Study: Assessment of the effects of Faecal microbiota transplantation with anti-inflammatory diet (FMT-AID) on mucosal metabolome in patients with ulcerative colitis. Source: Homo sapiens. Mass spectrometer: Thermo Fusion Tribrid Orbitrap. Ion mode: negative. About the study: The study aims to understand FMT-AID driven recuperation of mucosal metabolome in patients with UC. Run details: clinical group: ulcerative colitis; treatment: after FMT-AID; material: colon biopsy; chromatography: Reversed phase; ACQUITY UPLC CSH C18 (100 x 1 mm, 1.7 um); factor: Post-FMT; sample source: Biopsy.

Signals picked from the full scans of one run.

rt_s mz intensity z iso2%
65 199.0014 1.1e6 - -
65 110.9852 7.0e5 - -
65 187.0013 1.6e5 - -
65 350.1096 1.3e5 - -
67 96.9695 4.6e6 - -
67 194.9466 2.0e6 - -
67 151.0260 1.4e6 1 -
67 178.9516 6.1e5 - -
67 197.0222 2.8e5 1 -
67 297.0148 2.6e5 - -
67 131.0349 1.6e5 - -
67 128.0352 1.6e5 - -
69 241.8164 2.5e5 - -
69 153.8685 2.4e5 - -
69 155.8656 1.6e5 - -
69 249.0033 1.5e5 - -
72 243.8134 2.3e5 - -
74 199.0377 1.5e6 1 1
74 213.8893 2.5e5 1 69
74 90.0276 1.1e5 - -
74 316.9813 1.1e5 - -
76 96.9600 3.7e5 - -
76 325.0445 1.4e5 1 -
77 280.0425 1.6e5 - -
81 133.0142 1.2e6 - -
83 91.0035 3.0e6 - -
83 281.0362 5.3e5 - -
83 154.9282 3.2e5 - -
84 279.0392 1.7e6 - -
84 341.0393 4.7e5 1 -
86 289.0680 3.7e5 1 -
86 243.0624 3.5e5 1 -
88 116.9284 7.8e5 - -
92 80.9746 1.2e6 - -
92 174.0408 3.5e5 1 -
92 322.0448 1.4e5 1 -
97 116.9284 8.7e5 - -
99 91.0035 3.9e6 - -
99 80.9746 1.4e6 - -
100 225.8974 1.1e5 - -
102 167.0211 2.9e5 1 -
104 131.0349 1.7e5 1 -
106 197.8081 5.2e6 - -
106 195.8112 4.2e6 - -
106 135.0311 1.7e6 1 -
106 80.9746 1.2e6 - -
106 94.9249 1.1e5 - -
106 154.8985 1.0e5 - -
108 199.8050 2.4e6 1 -
108 92.9279 1.7e5 - -
109 128.0352 1.5e6 - -
109 171.0079 2.2e5 1 31
109 164.9273 1.5e5 - -
111 89.0243 1.5e6 - -
111 105.0192 1.4e5 - -
115 91.0035 4.0e6 - -
115 191.0198 8.5e5 1 2
115 205.8397 5.0e5 1 95
115 185.9940 2.3e5 1 31
116 128.0352 4.1e6 1 1
116 288.8770 1.9e5 - -
116 290.8741 1.7e5 - -
116 209.8339 1.6e5 - -
116 102.9567 1.2e5 - -
118 116.9284 9.5e5 - -
118 218.8172 3.8e5 - -
118 220.8143 3.8e5 - -
118 221.8518 3.6e5 1 90
118 215.8686 1.4e5 - -
118 222.8114 1.3e5 - -
118 225.8459 1.1e5 - -
120 91.0035 4.7e6 - -
120 257.8193 4.4e5 - -
120 255.8223 4.1e5 - -
120 259.8163 1.4e5 - -
120 196.0228 1.3e5 1 -
122 89.0243 1.6e6 - -
122 289.9369 1.3e5 1 -
124 117.0191 7.3e5 - -
124 214.9882 1.6e5 1 32
127 225.0170 3.5e5 1 -
129 91.0035 4.6e6 - -
131 151.0260 2.4e6 - -
131 117.0192 8.9e5 1 -
131 115.0035 8.1e5 1 1
132 91.0035 4.7e6 - -
134 115.0036 7.4e5 1 1
136 151.0260 3.1e6 1 1
136 219.0136 1.3e5 1 -
138 91.0035 4.5e6 - -
138 116.9284 1.1e6 - -
143 89.0243 1.5e6 - -
143 75.0086 7.2e5 - -
145 91.0035 4.8e6 - -
147 89.0243 1.6e6 - -
147 112.9855 6.9e5 - -
147 248.0542 1.2e5 1 -
148 91.0035 4.6e6 - -
150 130.0508 3.6e5 1 -
152 306.0581 7.2e5 1 2
154 289.0679 3.1e6 1 2
154 243.0624 2.5e6 1 1
154 302.0454 7.7e5 1 5
154 311.0498 2.4e5 1 -
154 341.0299 1.1e5 1 -
163 146.9658 1.1e5 - -
164 112.9854 8.9e5 - -
164 75.0086 7.7e5 - -
164 105.0192 1.7e5 1 -
166 91.0035 5.0e6 - -
168 116.9284 1.2e6 - -
170 91.0035 5.0e6 - -
175 112.9855 9.4e5 - -
175 312.0951 2.7e5 1 -
177 116.9284 1.2e6 - -
177 103.0399 5.4e5 1 -
177 145.9307 1.1e5 - -
179 207.9312 3.0e5 1 -
180 89.0243 1.7e6 - -
182 91.0035 5.2e6 - -
182 96.9599 7.1e5 - -
186 338.9890 1.4e5 - -
191 75.0086 7.4e5 - -
195 611.1450 6.1e5 1 6
195 633.1271 1.2e5 1 9
202 282.0845 4.3e5 1 -
203 267.0737 6.3e6 1 1
203 335.0611 5.8e5 1 -
203 535.1545 1.9e5 1 -
203 303.0504 1.6e5 1 33
203 411.9961 1.2e5 - -
203 330.0693 1.2e5 1 -
203 397.0316 1.1e5 1 -
209 91.0035 5.0e6 - -
210 320.0625 5.9e5 1 -
212 302.0519 1.7e5 1 -
214 91.0035 5.3e6 - -
214 174.9560 7.9e5 - -
214 235.9262 5.2e5 - -
214 285.9087 1.1e5 - -
218 89.0243 1.7e6 - -
221 89.0242 1.7e6 - -
223 91.0035 5.1e6 - -
223 116.9284 1.1e6 - -
223 112.9854 9.3e5 - -
225 323.0287 2.0e5 - -
226 312.0951 7.5e5 1 1
226 302.0663 1.2e5 1 37
234 403.0485 1.3e5 1 -
235 267.0737 1.5e7 1 1
235 535.1544 1.0e6 1 4
235 335.0611 9.2e5 1 1
235 131.0348 8.5e5 1 2
235 330.0693 4.0e5 1 2
235 303.0503 3.3e5 1 32
235 557.1364 2.0e5 1 -
235 326.0566 2.0e5 1 -
235 268.0711 2.0e5 1 8
235 397.0315 1.7e5 1 11
235 411.9961 1.6e5 1 -
235 365.0410 1.3e5 1 -
237 282.0845 1.1e6 1 -
237 550.1654 1.6e5 1 -
237 399.1159 1.6e5 1 -
237 627.0862 1.1e5 1 -
237 328.0900 1.0e5 1 -
239 131.0348 1.6e6 1 1
239 235.0824 1.0e5 1 -
242 160.0073 1.6e5 1 -
246 89.0243 1.6e6 - -
246 350.1094 2.1e5 1 -
246 429.1265 2.0e5 1 -
248 91.0035 5.3e6 - -
249 112.9855 1.0e6 - -
253 116.9284 1.2e6 - -
257 365.1355 1.9e5 1 -
257 117.0555 1.4e5 1 -
258 160.9354 3.3e5 - -
260 89.0243 1.6e6 - -
260 116.9284 1.2e6 - -
262 548.1038 2.4e5 1 4
262 294.0298 1.7e5 1 -
262 308.9943 1.2e5 1 -
264 91.0035 5.5e6 - -
264 116.9284 1.2e6 - -
264 283.0686 3.1e5 1 -
264 164.0716 2.7e5 1 -
264 232.0592 2.0e5 1 -
264 376.1186 1.1e5 1 -
266 587.1260 2.9e5 1 -
266 274.0934 1.2e5 - -
267 571.1311 2.5e5 1 -
269 91.0035 5.5e6 - -
269 89.0243 1.6e6 - -
275 287.0887 1.3e5 1 -
275 651.0976 1.0e5 1 -
287 278.1069 7.8e5 1 5
287 572.1151 2.2e5 1 5
290 91.0035 5.6e6 - -
296 218.1035 4.5e5 1 -
